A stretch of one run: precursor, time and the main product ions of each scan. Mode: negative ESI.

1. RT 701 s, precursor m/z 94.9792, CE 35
• [76.9685]=100
• [94.9791]=55

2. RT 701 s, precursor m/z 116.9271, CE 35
• [59.0124]=1
• [60.9917]=8
• [72.9682]=3
• [73.0280]=5
• [74.9922]=2
• [99.9242]=17
• [100.9247]=1
• [116.9270]=100

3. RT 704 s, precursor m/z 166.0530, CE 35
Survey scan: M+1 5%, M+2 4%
• [60.9916]=2
• [68.9943]=12
• [79.9558]=36
• [80.9638]=3
• [122.0313]=1
• [122.9661]=6
• [140.9766]=3
• [166.0529]=100

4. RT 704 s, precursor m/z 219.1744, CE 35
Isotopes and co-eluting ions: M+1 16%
• [219.0988]=1
• [219.1399]=1
• [219.1745]=100
• [219.2189]=1
• [219.2592]=1

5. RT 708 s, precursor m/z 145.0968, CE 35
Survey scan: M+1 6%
• [53.0144]=1
• [56.9944]=20
• [58.9250]=1
• [59.0125]=1
• [60.9915]=4
• [71.0125]=2
• [71.0488]=2
• [78.9575]=3
• [83.0487]=4
• [99.0410]=1
• [100.9841]=3
• [101.0591]=5
• [102.0544]=4
• [128.0336]=2
• [130.0554]=1
• [145.0968]=100

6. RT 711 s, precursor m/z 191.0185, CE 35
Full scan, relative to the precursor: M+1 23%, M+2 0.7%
• [57.0332]=6
• [71.0124]=5
• [85.0280]=38
• [86.0314]=3
• [87.0073]=90
• [88.0107]=5
• [101.0230]=3
• [111.0073]=100
• [112.0107]=16
• [129.0178]=9
• [164.9382]=4
• [191.0185]=7

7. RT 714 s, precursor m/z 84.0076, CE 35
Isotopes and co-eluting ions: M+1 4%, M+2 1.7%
• [52.3463]=80
• [56.5647]=85
• [57.3342]=100
• [61.5665]=88
• [68.6945]=96
• [71.0555]=93
• [78.1174]=98
• [78.2394]=97

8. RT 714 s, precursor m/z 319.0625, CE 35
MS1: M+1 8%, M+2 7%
• [145.0490]=2
• [145.0968]=100
• [154.9460]=24
• [172.9566]=20

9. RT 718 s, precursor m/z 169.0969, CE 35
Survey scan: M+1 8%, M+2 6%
• [71.0124]=5
• [78.9574]=5
• [125.0952]=7
• [142.1224]=3
• [169.0969]=100

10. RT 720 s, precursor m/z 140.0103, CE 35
• [73.0281]=3
• [74.9923]=39
• [78.9576]=100
• [86.1058]=3
• [140.0105]=8

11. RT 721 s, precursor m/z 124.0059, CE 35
• [79.9558]=44
• [124.0060]=100

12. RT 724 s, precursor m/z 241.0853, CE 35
• [78.9576]=15
• [96.9682]=10
• [145.0968]=100

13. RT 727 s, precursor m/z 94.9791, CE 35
• [76.9685]=100
• [94.9791]=58

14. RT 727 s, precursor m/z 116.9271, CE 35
• [60.9917]=3
• [72.9682]=2
• [73.0280]=3
• [99.9243]=17
• [100.9243]=1
• [116.9270]=100

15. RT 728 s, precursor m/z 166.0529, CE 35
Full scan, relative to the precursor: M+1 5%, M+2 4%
• [60.9916]=1
• [68.9943]=11
• [79.9558]=35
• [80.9637]=3
• [122.0314]=1
• [122.9661]=3
• [140.9767]=1
• [166.0529]=100

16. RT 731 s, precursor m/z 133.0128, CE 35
• [71.0124]=55
• [73.0281]=18
• [80.9639]=17
• [90.9699]=37
• [110.8561]=13
• [115.0021]=100
• [115.9200]=15
• [116.0053]=19
• [133.0129]=31

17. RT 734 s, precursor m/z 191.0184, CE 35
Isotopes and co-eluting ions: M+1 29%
• [57.0331]=4
• [85.0280]=32
• [86.0313]=3
• [87.0073]=61
• [88.0107]=5
• [111.0073]=100
• [112.0107]=12
• [129.0178]=7
• [191.0183]=6

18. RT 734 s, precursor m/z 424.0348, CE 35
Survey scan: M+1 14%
• [65.0157]=9
• [78.9576]=100
• [111.0072]=35
• [128.0337]=10
• [134.0458]=36
• [158.9241]=43
• [172.0406]=16
• [303.0754]=11
• [328.0479]=20

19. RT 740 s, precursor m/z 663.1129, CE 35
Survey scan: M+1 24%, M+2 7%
• [87.0073]=2
• [110.0232]=6
• [111.0072]=11
• [128.0339]=3
• [129.0183]=2
• [166.0471]=18
• [168.0264]=32
• [173.0080]=2
• [192.0266]=8
• [194.0422]=59
• [212.0042]=2
• [212.0403]=3
• [213.0004]=6
• [220.0219]=7
• [238.0334]=100
• [240.0508]=3
• [254.0511]=4
• [262.0338]=2
• [280.0451]=3
• [298.0399]=3
• [324.0315]=3
• [342.0432]=32

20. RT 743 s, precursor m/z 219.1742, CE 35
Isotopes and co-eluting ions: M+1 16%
• [215.0342]=1
• [219.1744]=100

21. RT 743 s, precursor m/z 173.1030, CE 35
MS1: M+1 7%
• [111.0072]=6
• [131.0810]=100
• [132.0847]=3
• [154.9458]=6
• [154.9585]=5
• [156.0763]=3
• [173.1029]=5

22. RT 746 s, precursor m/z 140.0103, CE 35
• [74.9923]=54
• [76.0485]=5
• [78.9575]=100

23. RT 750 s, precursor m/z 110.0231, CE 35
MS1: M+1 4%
• [52.0441]=33
• [53.8479]=33
• [62.3983]=35
• [63.8448]=33
• [67.0176]=100
• [74.7589]=36
• [78.2542]=45
• [82.4871]=40

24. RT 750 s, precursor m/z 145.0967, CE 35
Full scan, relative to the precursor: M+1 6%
• [56.9944]=14
• [59.0124]=1
• [60.9916]=2
• [71.0488]=1
• [83.0488]=2
• [100.9841]=2
• [101.0591]=4
• [102.0546]=17
• [128.0337]=8
• [145.0968]=100

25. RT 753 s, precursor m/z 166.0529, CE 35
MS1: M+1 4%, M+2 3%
• [60.9916]=1
• [68.9942]=14
• [79.9558]=34
• [80.9636]=2
• [122.0312]=1
• [122.9659]=2
• [140.9765]=1
• [166.0529]=100

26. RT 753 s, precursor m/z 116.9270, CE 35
• [59.0123]=1
• [60.9917]=6
• [72.9681]=3
• [73.0280]=4
• [74.9922]=1
• [99.9242]=19
• [100.9243]=1
• [116.9270]=100

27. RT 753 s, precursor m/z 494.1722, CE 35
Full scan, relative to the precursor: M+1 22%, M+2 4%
• [86.0233]=3
• [110.0233]=100
• [111.0072]=12
• [128.0338]=47
• [146.0442]=3
• [172.0600]=6
• [196.0600]=8
• [216.0495]=6
• [240.0505]=62
• [284.0406]=5
• [302.0504]=3

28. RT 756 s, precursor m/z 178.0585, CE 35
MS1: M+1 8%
• [71.0123]=17
• [85.0279]=20
• [87.0073]=100
• [90.9223]=26
• [90.9697]=25
• [94.9918]=17
• [99.0072]=19
• [101.0232]=21
• [108.9316]=16
• [112.1244]=18
• [161.0444]=77

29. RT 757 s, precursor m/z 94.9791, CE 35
• [76.9685]=100
• [94.9791]=61

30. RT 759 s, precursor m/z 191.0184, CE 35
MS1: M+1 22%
• [57.0331]=6
• [67.0174]=2
• [71.0123]=3
• [73.0279]=2
• [83.0121]=3
• [85.0279]=30
• [87.0073]=80
• [88.0107]=6
• [101.0226]=3
• [110.9778]=3
• [111.0073]=100
• [112.0106]=14
• [129.0178]=10
• [164.9383]=4
• [173.0071]=2
• [191.0183]=7

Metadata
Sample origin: Mus musculus
Acquired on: Thermo Q Exactive Orbitrap
This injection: time: embryonic day 18; genotype: Akita diabetic dam; treatment: 13C-glucose infusion of dam for 3 hours; health: diabetic pregnancy (hyperglycemic); material: fetal brain
Dataset: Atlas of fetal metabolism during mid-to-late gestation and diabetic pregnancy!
